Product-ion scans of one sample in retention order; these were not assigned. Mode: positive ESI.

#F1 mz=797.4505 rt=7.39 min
595.3275 1
797.4474 100

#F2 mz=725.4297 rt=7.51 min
725.4268 100

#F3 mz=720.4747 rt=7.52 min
54.9132 13
59.9154 13
68.8790 14
96.8618 15
144.9873 14
149.8357 15
188.9842 13
196.1824 13
199.1319 100
207.0243 15
234.9354 15
305.8376 19
382.6526 15
408.4596 16
443.2615 14
477.7804 16
584.2139 15

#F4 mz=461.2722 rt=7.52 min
460.2582 16
461.2698 100

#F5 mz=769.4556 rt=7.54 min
769.4524 100
769.5735 3
769.6255 3

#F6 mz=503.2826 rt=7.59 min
503.2809 100

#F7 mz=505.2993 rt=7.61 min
504.2816 43
505.2947 100

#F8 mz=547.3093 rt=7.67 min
547.3025 100

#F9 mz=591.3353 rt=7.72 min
591.3298 100

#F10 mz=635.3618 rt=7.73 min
635.3589 100

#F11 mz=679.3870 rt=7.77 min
679.3849 100

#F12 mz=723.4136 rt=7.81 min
507.2728 1
723.4110 100

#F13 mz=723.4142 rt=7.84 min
723.4248 100

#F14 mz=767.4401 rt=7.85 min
767.4373 100

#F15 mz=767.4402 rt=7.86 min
551.2937 1
767.4420 100

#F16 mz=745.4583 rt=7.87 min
50.9506 5
62.0066 5
69.0210 5
89.0590 14
91.0418 5
133.0848 17
177.1106 9
177.1243 5
199.1316 14
243.1580 100
269.1729 13
280.8633 6
349.1813 11
383.6848 7
393.2078 10
415.2599 5
437.2303 10
615.4518 6

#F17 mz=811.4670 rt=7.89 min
56.9700 1
811.4675 100

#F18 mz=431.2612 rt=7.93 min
430.2119 26
431.2156 8
431.2602 100

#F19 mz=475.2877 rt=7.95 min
474.2373 47
475.2390 7
475.2870 100

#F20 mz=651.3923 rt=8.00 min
89.0591 1
133.0854 1
184.0729 1
651.3914 100

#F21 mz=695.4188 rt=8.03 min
235.8065 1
695.4176 100

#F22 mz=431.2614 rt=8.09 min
287.1454 3
431.2592 100

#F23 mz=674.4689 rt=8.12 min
58.9363 17
61.9355 17
79.9361 18
81.1035 19
88.9552 16
89.0597 43
90.9083 27
133.0860 44
171.1383 59
173.2016 20
184.0734 43
188.0958 20
204.0458 20
225.1842 100
241.1792 19
241.7435 18
242.1834 36
243.1605 31
280.9209 19
324.6752 20
339.8030 21
463.8889 18
500.2818 36
537.9188 18
588.7423 20

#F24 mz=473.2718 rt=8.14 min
473.2701 100

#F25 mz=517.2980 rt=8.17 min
206.4844 6
376.2029 7
517.2958 100

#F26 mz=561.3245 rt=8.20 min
561.3224 100
561.4312 3

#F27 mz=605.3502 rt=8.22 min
605.3491 100

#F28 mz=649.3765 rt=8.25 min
649.3744 100

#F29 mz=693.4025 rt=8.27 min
693.4005 100

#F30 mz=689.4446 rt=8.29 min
689.4418 100

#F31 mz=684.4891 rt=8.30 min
85.0406 6
86.0522 5
156.1836 6
182.8419 10
184.0736 6
209.1491 6
261.8731 6
315.8576 7
323.2573 100
351.2694 6
409.3861 7
455.4702 6
529.5115 6
538.1749 6
638.1053 6
659.1324 7
679.3333 7

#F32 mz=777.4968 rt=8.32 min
777.4935 100
777.6704 3

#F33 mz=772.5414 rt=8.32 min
97.8711 10
107.1289 9
114.8698 11
177.8639 11
194.9497 10
288.0257 11
323.2559 100
338.9257 10
343.2733 12
370.1010 11
409.8551 10
507.1005 12
536.2004 12
626.9872 11

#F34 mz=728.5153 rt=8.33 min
89.0590 7
119.8815 4
142.9653 4
323.2565 100
449.0765 6
457.0783 4
649.2819 4

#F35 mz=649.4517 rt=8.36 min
89.0593 4
133.0853 6
176.9916 6
195.0024 12
269.0384 5
323.2571 100
349.2308 9
367.2429 12
429.1991 4
503.2327 5
521.2425 9
536.0982 5
577.3442 6

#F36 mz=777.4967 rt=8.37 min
777.4946 100

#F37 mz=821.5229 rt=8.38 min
821.5195 100
821.6507 3
821.7125 4

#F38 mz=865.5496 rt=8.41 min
88.9647 1
89.0588 1
93.9645 1
97.0441 1
112.0243 1
133.0847 2
135.1399 1
184.0721 2
200.1272 2
222.0229 1
256.9648 1
259.7706 1
335.1529 1
353.8460 1
430.1357 1
502.2007 1
554.6642 1
650.9515 1
746.6961 1
781.5319 1
865.5472 100

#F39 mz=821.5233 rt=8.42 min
116.0621 45
206.0698 45
211.7982 41
238.2119 48
288.3243 44
307.7317 44
349.1847 40
523.2665 100
525.2796 74
591.3241 50
723.9703 44
776.6565 43

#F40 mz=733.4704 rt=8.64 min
109.0698 1
127.0669 1
401.2377 1
423.2594 1
440.5202 1
446.3873 1
547.3021 1
571.8737 1
600.3826 1
733.4689 100

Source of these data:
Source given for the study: environmental samples
Mass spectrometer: LTQ Orbitrap Elite
Latitude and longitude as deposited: 32.58 N, 117.14 W
Extract: PPL solid-phase extraction
Method: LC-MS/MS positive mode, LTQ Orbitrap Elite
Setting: pier ocean water
Site: Imperial Beach
Material: seawater or river water
Title: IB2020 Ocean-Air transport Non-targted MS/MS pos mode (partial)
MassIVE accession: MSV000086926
